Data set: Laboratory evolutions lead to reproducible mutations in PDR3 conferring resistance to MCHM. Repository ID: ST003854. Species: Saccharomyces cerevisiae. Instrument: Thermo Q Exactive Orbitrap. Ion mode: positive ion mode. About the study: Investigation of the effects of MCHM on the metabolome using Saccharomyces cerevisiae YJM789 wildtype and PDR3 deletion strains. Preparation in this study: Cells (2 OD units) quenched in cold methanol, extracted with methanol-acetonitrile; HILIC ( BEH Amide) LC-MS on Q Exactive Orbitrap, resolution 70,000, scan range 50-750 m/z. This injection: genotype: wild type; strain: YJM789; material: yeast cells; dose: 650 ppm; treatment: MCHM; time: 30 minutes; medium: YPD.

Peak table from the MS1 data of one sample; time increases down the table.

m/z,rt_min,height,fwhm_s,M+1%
172.072,1.92,1.4e6,4,-
106.053,1.92,1.3e6,3,-
333.177,1.92,1.2e6,6,-
376.172,1.92,7.2e5,8,-
458.225,1.92,6.4e5,6,-
418.193,1.92,5.2e5,3,-
448.166,1.92,4.7e5,3,-
148.097,1.92,3.8e5,3,-
194.118,1.92,3.5e5,18,-
486.256,1.92,3.4e5,4,-
386.204,1.92,3.3e5,9,-
143.082,1.92,3.2e5,5,-
474.256,1.92,2.7e5,5,-
141.959,1.92,1.4e5,5,-
357.177,1.94,2.8e6,3,-
278.658,1.94,2.5e6,4,-
327.167,1.94,2.3e6,3,-
684.356,1.94,1.9e6,3,66
373.172,1.94,1.7e6,4,-
289.151,1.94,1.7e6,5,-
584.268,1.94,1.2e6,3,-
568.310,1.94,1.0e6,3,-
608.302,1.94,1.0e6,3,-
674.351,1.94,7.1e5,3,-
419.214,1.94,5.2e5,6,-
657.357,1.94,5.0e5,2,-
368.146,1.94,4.9e5,2,-
476.198,1.94,2.8e5,4,-
175.119,1.94,2.6e5,4,-
300.201,1.94,2.0e5,6,-
705.353,1.94,1.9e5,6,-
84.067,1.94,1.6e5,11,-
320.146,1.95,3.0e6,5,12
205.119,1.95,2.6e6,4,-
251.114,1.95,1.8e6,3,-
260.124,1.95,1.7e6,5,-
381.175,1.95,1.6e6,3,-
334.161,1.95,1.4e6,12,18
367.159,1.95,8.7e5,3,-
377.203,1.95,7.8e5,5,-
590.124,1.95,4.8e5,3,-
575.283,1.95,2.3e5,4,-
464.216,1.96,2.8e6,3,-
134.058,1.96,2.5e6,3,-
215.127,1.96,2.1e6,3,-
157.061,1.96,1.9e6,4,-
528.278,1.96,1.6e6,3,-
155.082,1.96,1.3e6,3,-
391.183,1.96,1.2e6,4,-
476.235,1.96,1.2e6,3,-
499.116,1.96,1.1e6,3,-
460.240,1.96,7.5e5,6,-
535.251,1.96,7.2e5,3,-
405.198,1.96,6.8e5,6,-
70.029,1.96,6.4e5,5,-
452.212,1.96,5.9e5,6,-
389.203,1.96,5.5e5,6,-
331.209,1.96,4.2e5,5,-
127.087,1.96,4.1e5,4,-
404.214,1.96,3.4e5,11,-
364.342,1.96,2.5e5,30,-
319.285,1.96,2.4e5,29,-
269.161,1.96,1.5e5,7,-
531.278,1.98,2.8e6,4,-
527.283,1.98,2.8e6,4,-
432.209,1.98,1.9e6,8,-
304.162,1.98,1.5e6,3,-
683.373,1.98,1.4e6,5,35
471.233,1.98,1.3e6,3,-
199.083,1.98,1.2e6,3,-
444.245,1.98,1.2e6,5,-
242.150,1.98,1.0e6,3,-
150.076,1.98,1.0e6,4,-
240.052,1.98,8.8e5,4,-
219.539,1.98,5.8e5,3,-
342.190,1.98,5.6e5,3,-
447.209,1.98,5.3e5,2,-
360.150,1.98,4.6e5,3,-
351.176,1.98,3.8e5,4,-
57.046,1.98,2.0e5,40,-
547.199,1.99,1.8e6,3,-
170.045,1.99,1.6e6,4,-
616.294,1.99,1.0e6,2,-
125.000,1.99,8.1e5,5,-
259.108,1.99,7.9e5,5,-
206.080,1.99,7.0e5,3,-
196.085,1.99,6.9e5,3,-
362.156,1.99,5.8e5,3,-
361.208,1.99,5.2e5,3,-
264.145,1.99,4.8e5,3,-
559.272,1.99,4.4e5,6,-
270.106,1.99,4.4e5,3,-
417.180,1.99,4.4e5,3,-
58.066,1.99,4.3e5,5,-
124.040,1.99,3.2e5,26,-
83.072,1.99,2.9e5,18,-
521.233,1.99,2.9e5,5,-
97.040,1.99,2.1e5,42,-
60.082,1.99,2.0e5,10,-
742.410,2.00,3.1e6,3,43
501.268,2.00,1.6e6,4,-
515.214,2.00,1.5e6,3,-
238.045,2.00,1.3e6,3,-
198.053,2.00,1.2e6,3,-
574.130,2.00,1.1e6,3,-
296.066,2.00,1.0e6,5,-
104.107,2.00,7.9e5,8,-
433.741,2.00,7.0e5,3,-
184.074,2.00,5.8e5,5,-
457.241,2.00,5.4e5,5,-
227.064,2.00,4.7e5,2,-
424.102,2.00,3.7e5,3,-
444.209,2.00,3.6e5,8,-
495.256,2.00,3.6e5,6,-
64.527,2.00,3.4e5,5,-
141.066,2.00,3.1e5,5,-
115.051,2.00,2.6e5,15,-
450.199,2.02,3.1e6,3,-
445.241,2.02,2.5e6,3,-
400.219,2.02,2.5e6,6,17
514.262,2.02,2.0e6,5,24
644.326,2.02,1.9e6,3,30
735.331,2.02,1.9e6,5,30
169.097,2.02,1.5e6,3,-
198.085,2.02,1.3e6,3,-
276.156,2.02,9.8e5,4,-
322.666,2.02,8.6e5,3,-
113.071,2.02,8.2e5,4,-
582.289,2.02,7.4e5,4,-
536.245,2.02,7.2e5,3,-
515.246,2.02,5.3e5,4,-
488.266,2.02,4.0e5,4,-
54.035,2.02,3.6e5,42,-
510.184,2.02,2.0e5,4,-
381.187,2.02,1.8e5,12,-
377.149,2.03,2.0e6,3,-
275.135,2.03,1.8e6,3,-
491.210,2.03,1.3e6,3,-
510.217,2.03,9.2e5,3,-
237.091,2.03,9.2e5,3,-
231.098,2.03,7.4e5,3,-
418.193,2.03,6.7e5,4,-
292.151,2.03,2.9e5,6,-
100.076,2.03,2.6e5,5,-
363.187,2.03,2.3e5,4,-
113.035,2.03,1.7e5,17,-
328.174,2.04,2.7e6,3,29
673.352,2.04,1.9e6,3,-
223.075,2.04,1.8e6,3,-
402.199,2.04,1.6e6,3,-
230.114,2.04,1.2e6,4,-
677.323,2.04,1.2e6,4,-
466.230,2.04,1.1e6,3,-
579.241,2.04,1.1e6,3,-
416.214,2.04,1.0e6,4,-
570.289,2.04,9.9e5,3,-
416.178,2.04,9.3e5,4,-
298.101,2.04,9.3e5,3,-
293.148,2.04,7.8e5,3,-
110.522,2.04,6.8e5,5,-
282.119,2.04,4.9e5,7,-
431.213,2.04,4.8e5,3,-
667.341,2.04,4.3e5,4,-
419.177,2.04,4.1e5,6,-
243.145,2.04,4.1e5,7,-
463.204,2.04,3.1e5,3,-
390.198,2.04,2.3e5,9,-
86.061,2.04,2.3e5,20,-
100.040,2.04,1.1e5,6,-
519.206,2.06,2.1e6,3,25
189.087,2.06,1.5e6,4,-
495.218,2.06,9.5e5,3,-
246.109,2.06,5.9e5,3,-
61.042,2.06,5.8e5,6,-
545.258,2.06,5.1e5,3,-
598.320,2.06,5.0e5,5,-
287.135,2.06,3.4e5,6,-
452.176,2.06,3.2e5,5,-
201.087,2.06,2.5e5,3,-
122.082,2.06,2.4e5,6,-
435.209,2.06,2.3e5,6,-
346.311,2.06,1.3e5,12,-
361.172,2.07,2.1e6,6,-
556.273,2.07,2.0e6,3,25
173.056,2.07,1.2e6,4,-
347.156,2.07,9.8e5,8,-
726.378,2.07,6.6e5,3,-
245.077,2.07,5.6e5,3,-
343.173,2.07,4.4e5,5,-
275.146,2.07,3.8e5,3,-
127.051,2.07,3.0e5,3,-
113.518,2.07,2.7e5,25,-
547.400,2.07,2.2e5,23,-
448.204,2.07,2.0e5,8,-
275.258,2.07,1.4e5,3,-
310.114,2.08,2.4e6,6,13
234.098,2.08,2.2e6,5,-
592.784,2.08,1.3e6,3,62
606.286,2.08,7.5e5,3,-
558.289,2.08,6.2e5,6,-
348.141,2.08,4.1e5,4,-
516.778,2.08,3.3e5,3,-
292.103,2.08,2.9e5,4,-
188.067,2.08,2.1e5,4,-
268.176,2.08,1.9e5,34,-
501.231,2.10,1.7e6,3,-
642.309,2.10,1.2e6,4,33
441.738,2.10,1.2e6,3,-
331.161,2.10,8.4e5,12,-
687.332,2.10,5.4e5,3,-
247.140,2.10,5.3e5,3,-
267.101,2.10,5.2e5,2,-
260.053,2.10,5.0e5,9,-
685.352,2.10,4.3e5,2,-
720.368,2.10,3.0e5,4,-
421.193,2.10,2.7e5,4,-
372.347,2.10,1.2e5,5,-
184.986,2.10,1.1e5,19,-
506.192,2.11,2.1e6,3,-
299.172,2.11,1.6e6,4,-
306.094,2.11,1.2e6,5,13
496.265,2.11,1.2e6,5,50
249.072,2.11,1.0e6,4,-
333.141,2.11,8.1e5,5,-
305.146,2.11,7.7e5,5,-
550.119,2.11,7.1e5,2,-
387.188,2.11,4.8e5,5,-
359.193,2.11,4.4e5,5,-
385.170,2.11,3.6e5,4,-
127.123,2.11,3.2e5,7,-
483.257,2.11,2.2e5,3,-
401.178,2.11,2.1e5,3,-
507.256,2.11,1.7e5,3,-
134.081,2.11,1.5e5,19,-
487.252,2.12,3.1e6,3,21
315.167,2.12,3.0e6,3,13
145.061,2.12,2.5e6,3,-
487.215,2.12,1.5e6,5,20
306.130,2.12,1.5e6,7,13
164.075,2.12,1.4e6,3,-
294.112,2.12,1.2e6,6,-
474.221,2.12,1.0e6,4,-
404.178,2.12,9.4e5,3,-
377.167,2.12,7.2e5,4,-
217.082,2.12,6.6e5,4,-
375.151,2.12,6.4e5,4,-
278.135,2.12,6.3e5,5,-
615.310,2.12,5.8e5,3,-
710.347,2.12,4.7e5,3,-
334.125,2.12,4.3e5,4,-
572.269,2.12,3.4e5,3,-
705.321,2.14,2.8e6,3,39
400.194,2.14,2.0e6,3,-
285.167,2.14,1.6e6,3,-
302.144,2.14,1.1e6,5,28
358.172,2.14,1.1e6,4,-
697.352,2.14,9.2e5,3,-
625.264,2.14,8.7e5,5,27
641.326,2.14,7.8e5,3,-
734.345,2.14,7.8e5,3,-
373.173,2.14,5.1e5,4,-
356.685,2.14,5.0e5,3,-
360.188,2.14,4.1e5,13,-
335.074,2.14,4.0e5,5,-
561.252,2.14,3.3e5,4,-
584.268,2.14,2.8e5,5,-
391.284,2.14,2.0e5,32,-
343.234,2.14,2.0e5,4,-
281.080,2.14,1.9e5,4,-
125.083,2.14,1.2e5,9,-
164.092,2.15,2.9e6,3,-
147.085,2.15,8.5e5,9,-
743.356,2.15,5.3e5,3,-
129.055,2.15,4.9e5,3,-
476.199,2.15,4.4e5,3,-
541.262,2.15,4.0e5,3,-
350.156,2.15,3.9e5,3,-
491.210,2.15,3.6e5,4,-
281.161,2.15,3.0e5,4,-
559.237,2.15,2.8e5,4,-
256.176,2.15,1.2e5,9,-
600.781,2.16,2.9e6,3,56
266.124,2.16,2.6e6,3,-
187.072,2.16,2.0e6,3,-
511.252,2.16,1.7e6,4,27
524.776,2.16,1.2e6,5,55
344.157,2.16,8.7e5,3,-
319.125,2.16,8.7e5,6,-
651.802,2.16,8.1e5,2,-
434.188,2.16,6.3e5,6,-
600.299,2.16,5.0e5,3,-
315.077,2.16,4.8e5,4,-
226.080,2.16,4.8e5,2,-
170.045,2.16,4.2e5,3,-
557.257,2.16,3.7e5,3,-
460.204,2.16,1.6e5,4,-
85.068,2.16,1.2e5,19,-
68.994,2.16,1.2e5,6,-
128.107,2.16,1.1e5,13,-
252.109,2.18,3.0e6,3,-
220.082,2.18,2.7e6,6,-
238.092,2.18,2.6e6,6,10
257.161,2.18,1.9e6,3,-
140.011,2.18,1.7e6,55,-
626.315,2.18,1.6e6,3,31
391.146,2.18,1.4e6,4,-
268.103,2.18,1.0e6,7,-
313.661,2.18,1.0e6,3,-
744.354,2.18,8.3e5,4,35
353.157,2.18,6.7e5,3,-
507.219,2.18,5.9e5,6,-
403.084,2.18,5.2e5,3,-
377.131,2.18,5.0e5,6,-
395.168,2.18,4.9e5,3,-
295.114,2.18,4.2e5,10,-
250.092,2.18,3.4e5,7,-
345.141,2.18,3.3e5,8,-
583.285,2.18,3.1e5,4,-
462.219,2.18,2.5e5,12,-
634.285,2.18,2.0e5,6,-
612.075,2.18,1.8e5,4,-
202.071,2.18,1.7e5,4,-
571.255,2.18,1.5e5,3,-
372.188,2.19,2.9e6,6,13
315.148,2.19,2.6e6,3,31
429.210,2.19,2.2e6,4,19
319.162,2.19,1.4e6,3,-
588.263,2.19,1.0e6,4,-
427.722,2.19,8.9e5,3,-
650.279,2.19,7.8e5,3,-
691.309,2.19,5.1e5,3,-
432.209,2.19,5.0e5,3,-
253.086,2.19,4.4e5,3,-
364.136,2.19,3.2e5,3,-
489.231,2.19,2.0e5,4,-
388.208,2.19,1.7e5,3,-
364.066,2.19,1.5e5,18,-
173.056,2.20,2.9e6,4,-
486.230,2.20,2.2e6,2,22
535.237,2.20,2.0e6,3,-
729.342,2.20,8.7e5,3,40
264.119,2.20,8.6e5,4,-
274.140,2.20,5.7e5,3,-
285.156,2.20,5.6e5,3,-
504.745,2.20,4.9e5,4,66
345.177,2.20,4.8e5,3,-
423.193,2.20,4.7e5,3,-
435.172,2.20,3.9e5,3,-
296.098,2.20,3.8e5,14,-
471.220,2.20,3.5e5,3,-
384.188,2.20,3.1e5,5,-
736.363,2.20,3.0e5,3,-
286.104,2.20,2.1e5,3,-
278.087,2.20,1.3e5,5,-
126.055,2.20,1.2e5,14,-
189.087,2.22,3.1e6,4,-
299.082,2.22,2.6e6,3,23
504.262,2.22,2.5e6,4,46
519.205,2.22,1.9e6,4,20
378.183,2.22,1.9e6,4,-
258.156,2.22,1.8e6,6,13
332.157,2.22,1.7e6,4,-
473.236,2.22,1.6e6,3,-
713.347,2.22,1.3e6,3,34
336.140,2.22,1.2e6,3,-
456.209,2.22,1.1e6,3,-
501.231,2.22,8.9e5,3,-
339.128,2.22,6.7e5,3,-
374.167,2.22,5.9e5,4,-
613.152,2.22,5.6e5,4,-
357.177,2.22,5.3e5,3,-
560.294,2.22,5.1e5,3,-
152.057,2.22,4.9e5,4,-
639.310,2.22,4.5e5,4,44
274.104,2.22,3.6e5,3,-
515.252,2.22,3.4e5,3,-
83.072,2.22,3.2e5,22,-
386.204,2.22,2.6e5,4,-
83.053,2.22,1.4e5,14,-
578.261,2.23,3.0e6,3,28
542.258,2.23,2.9e6,4,19
272.124,2.23,1.1e6,3,-
305.146,2.23,1.1e6,4,-
618.273,2.23,1.1e6,3,22
594.289,2.23,1.1e6,4,23
697.315,2.23,9.8e5,3,-
345.221,2.23,7.9e5,4,41
279.630,2.23,6.1e5,3,-
210.124,2.23,5.6e5,3,-
427.705,2.23,4.6e5,3,-
472.204,2.23,4.3e5,3,-
612.300,2.23,4.0e5,5,-
227.643,2.23,3.7e5,6,-
454.278,2.23,3.5e5,6,-
349.161,2.23,3.3e5,3,-
335.064,2.23,2.6e5,9,-
129.582,2.23,2.4e5,4,-
297.648,2.23,2.4e5,3,-
531.223,2.23,1.8e5,4,-
255.145,2.23,1.8e5,6,-
